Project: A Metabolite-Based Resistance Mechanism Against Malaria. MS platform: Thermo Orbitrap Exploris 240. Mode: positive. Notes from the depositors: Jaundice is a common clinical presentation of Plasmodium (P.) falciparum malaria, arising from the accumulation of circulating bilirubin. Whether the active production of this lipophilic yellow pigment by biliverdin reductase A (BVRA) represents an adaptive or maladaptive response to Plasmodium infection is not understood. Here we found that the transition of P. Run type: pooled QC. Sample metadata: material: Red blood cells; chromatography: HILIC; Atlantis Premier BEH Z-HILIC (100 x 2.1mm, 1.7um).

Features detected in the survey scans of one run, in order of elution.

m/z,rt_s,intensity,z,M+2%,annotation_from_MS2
74.096,3,1.5e7,-,-,
60.044,16,7.2e5,-,-,
60.044,27,7.2e5,-,-,
647.457,43,1.8e6,1,9,
708.510,43,1.7e6,1,11,
60.044,43,8.1e5,-,-,
378.357,45,2.1e6,1,-,
350.326,46,1.3e7,1,2,
333.299,46,3.4e6,1,-,
394.352,46,2.2e6,1,-,C21H48NO5+
336.310,46,1.5e6,1,-,
486.264,46,1.4e6,1,-,
432.237,47,3.8e7,1,4,
460.268,47,2.3e7,1,5,
415.211,47,2.2e7,1,3,
332.279,47,6.3e6,1,-,C18H38NO4+
473.263,47,2.3e6,1,4,
453.166,47,2.2e6,1,6,
191.179,47,1.9e6,1,-,C14H23+
360.310,47,1.6e6,1,-,
459.248,47,1.4e6,1,-,
458.233,47,1.2e6,1,9,
437.192,47,1.1e6,1,-,
376.305,47,9.0e5,1,-,C20H42NO5+
297.242,47,8.3e5,1,-,C18H33O3+
198.185,48,3.1e6,1,-,C12H24NO+
329.149,48,8.0e5,1,-,
98.096,49,8.1e6,1,-,C6H12N+
228.195,50,4.1e6,1,-,C13H26NO2+
74.096,50,2.9e6,-,-,
347.159,50,1.7e6,1,-,C18H23N2O5+
361.175,50,1.3e6,1,-,
384.295,50,1.2e6,1,-,
166.086,50,2.6e6,1,-,C9H12NO2+
309.227,50,2.5e6,1,-,C15H33O6+
326.253,50,8.3e5,-,-,
214.180,50,7.8e5,-,-,
212.091,51,1.6e6,1,-,C10H14NO4+
244.190,51,7.9e5,-,-,C13H26NO3+
226.180,51,6.8e5,-,-,C13H24NO2+
98.096,52,7.2e6,-,-,C6H12N+
251.185,52,4.6e6,1,-,
196.096,52,1.0e6,-,-,C10H14NO3+
428.373,53,8.9e6,1,3,
315.133,53,6.5e6,1,-,C17H19N2O4+
256.118,53,3.5e6,1,-,C12H18NO5+
224.091,53,8.0e5,-,-,C11H14NO4+
317.113,53,6.8e5,-,-,
400.341,54,2.0e7,1,3,C23H46NO4+
426.357,54,1.5e7,1,4,C25H48NO4+
424.341,54,3.6e6,1,-,C25H46NO4+
333.144,54,3.4e6,1,-,C17H21N2O5+
414.357,54,1.7e6,1,-,CAR 17:0; C24H47NO4 [M+H]+
301.118,54,1.7e6,1,-,
398.326,54,1.3e6,1,-,CAR 16:1; C23H43NO4 [M+H]+
237.133,54,8.0e5,-,-,C10H21O6+
254.159,54,7.5e5,-,-,
361.139,55,2.8e6,1,-,
362.326,55,2.7e6,1,-,
615.179,55,2.7e6,1,5,
372.310,55,2.0e6,1,-,
386.326,55,1.5e6,-,-,
314.217,55,9.8e5,-,-,C13H32NO7+
406.352,55,8.8e5,-,-,C22H48NO5+
237.169,55,8.6e5,-,-,C11H25O5+
214.253,55,7.7e5,-,-,
226.107,55,7.5e5,-,-,
326.217,55,6.8e5,-,-,
496.339,56,2.1e7,1,-,LPC 16:0; C24H50NO7P [M+H]+
239.149,56,1.9e7,1,-,
300.201,56,1.1e7,-,-,C12H30NO7+
524.370,56,9.9e6,1,-,LPC 18:0; C26H54NO7P [M+H]+
256.175,56,7.7e6,-,-,
318.300,56,7.5e6,1,-,
344.227,56,6.6e6,-,-,C14H30O8 [M+NH4]+
388.254,56,4.4e6,-,-,
283.175,56,3.8e6,-,-,
529.398,56,3.7e6,-,-,
522.354,56,3.5e6,-,-,
432.280,56,3.3e6,-,-,
476.306,56,2.5e6,-,-,
466.328,56,2.4e6,-,-,C23H49NO6P+
131.162,56,2.4e6,-,-,
480.344,56,1.6e6,-,-,C24H51NO6P+
319.128,56,1.6e6,-,-,
564.358,56,1.2e6,-,-,C24H50O13 [M+NH4]+
198.076,56,1.2e6,-,-,
520.331,56,1.1e6,-,-,
282.191,56,1.0e6,-,-,
186.221,56,1.0e6,-,-,
230.247,56,9.3e5,-,-,
258.097,56,8.1e5,-,-,
284.206,56,7.9e5,1,34,
195.122,57,2.3e7,1,-,
111.091,58,1.0e6,-,-,C6H11N2+
194.117,58,7.1e5,-,-,
182.081,62,1.1e6,1,-,C9H12NO3+
240.180,62,1.0e6,-,-,
150.055,62,7.2e5,1,-,C8H8NO2+
74.096,63,3.9e6,1,-,
79.021,63,1.4e6,-,-,
74.096,64,4.0e6,1,-,
79.021,64,3.8e6,-,-,
79.021,66,5.2e6,-,-,
151.096,67,1.2e6,1,-,
173.078,67,8.8e5,1,-,
79.021,68,1.5e7,-,-,
97.039,68,1.3e6,-,-,C4H5N2O+
175.086,68,8.1e5,1,-,
79.021,70,3.1e7,1,-,
79.021,73,2.5e7,1,-,
74.096,73,5.5e6,-,-,
111.091,74,1.0e6,1,-,C6H11N2+
74.096,76,5.7e6,1,-,
74.096,77,5.9e6,1,-,
74.096,79,5.7e6,1,-,
332.331,83,4.4e6,1,3,C23H42N [M]+
304.299,84,1.9e6,1,3,C21H38N [M]+
74.096,85,5.5e6,-,-,
400.341,85,5.0e6,1,-,C23H46NO4+
426.357,85,3.7e6,1,4,C25H48NO4+
428.373,85,2.0e6,1,-,
361.139,85,1.1e6,1,-,C18H21N2O6+
300.201,85,9.9e5,1,-,
424.341,85,7.0e5,-,-,C25H46NO4+
79.021,86,2.9e7,-,-,
130.159,86,5.5e6,1,-,
239.149,86,3.8e6,1,-,
258.097,86,2.0e6,-,-,C11H16NO6+
284.206,86,1.5e6,1,-,
256.175,86,1.5e6,1,-,
79.021,87,3.1e7,-,-,
195.122,87,8.2e6,1,1,
240.180,87,4.0e6,1,-,
616.175,92,7.3e7,1,8,
79.021,92,5.1e7,1,5,
657.202,92,1.8e6,1,6,
68.576,92,1.2e6,-,-,
707.238,92,1.2e6,1,12,
700.136,92,9.1e5,1,11,
80.024,92,8.8e5,-,-,
614.180,93,4.7e6,1,-,
68.464,93,3.1e6,-,-,
79.021,94,3.4e8,1,1,
694.189,94,2.4e7,1,7,
361.139,94,9.4e6,1,-,
80.024,94,7.7e6,1,3,
123.055,94,6.5e6,1,-,C6H7N2O+
97.039,94,3.0e6,-,-,C4H5N2O+
151.096,94,2.9e6,-,-,
80.020,94,2.6e6,1,9,
201.138,94,1.8e6,-,-,C13H17N2+
692.194,94,1.5e6,1,-,
301.118,94,1.2e6,-,-,
61.010,94,1.1e6,-,-,
175.086,94,1.1e6,-,-,
63.997,94,1.0e6,-,-,
168.123,94,1.0e6,-,-,
77.133,94,8.2e5,-,-,
173.078,94,7.9e5,-,-,
79.021,95,2.0e8,1,-,
496.339,95,4.6e6,1,-,LPC 16:0; C24H50NO7P [M+H]+
524.370,95,2.3e6,1,-,LPC 18:0; C26H54NO7P [M+H]+
529.398,95,9.7e5,-,-,
68.464,96,1.9e6,-,-,
684.163,97,1.3e6,-,-,
60.044,97,8.8e5,-,-,
79.021,98,6.3e7,1,-,
79.021,99,4.5e7,1,-,
60.044,100,8.6e5,-,-,
139.050,100,7.8e5,-,-,C6H7N2O2+
220.117,106,1.6e6,1,-,pantothenic acid; C9H17NO5 [M+H]+
74.096,107,1.2e6,-,-,
783.233,111,7.0e5,1,14,
168.065,111,1.3e7,1,1,C8H10NO3+
150.055,111,3.1e6,1,-,C8H8NO2+
79.021,113,1.6e7,-,-,
246.169,116,1.4e6,-,-,
176.074,117,1.4e6,1,5,C7H14NO2S+
74.096,118,1.3e6,-,-,
180.081,118,1.1e6,1,5,
302.196,127,1.0e6,1,-,
79.021,128,7.8e6,-,-,
74.096,135,1.7e6,-,-,
170.081,135,4.8e6,1,1,C8H12NO3+
74.096,138,1.6e6,-,-,
232.154,145,2.0e6,1,-,CAR 4:0; C11H21NO4 [M+H]+
74.096,146,2.2e6,-,-,
118.122,147,1.3e6,-,-,N;N-Diethylethanolamine; C6H15NO [M+H]+
137.046,148,1.8e6,-,-,
79.021,148,3.6e6,-,-,
74.096,148,2.1e6,-,-,
74.096,151,1.9e6,-,-,
60.044,153,9.0e5,-,-,
137.046,154,4.3e7,-,-,
74.096,154,1.4e6,-,-,
118.122,156,3.2e6,1,-,N;N-Diethylethanolamine; C6H15NO [M+H]+
295.066,156,1.5e6,1,-,
175.001,157,3.4e6,1,-,
182.103,157,7.2e5,1,-,
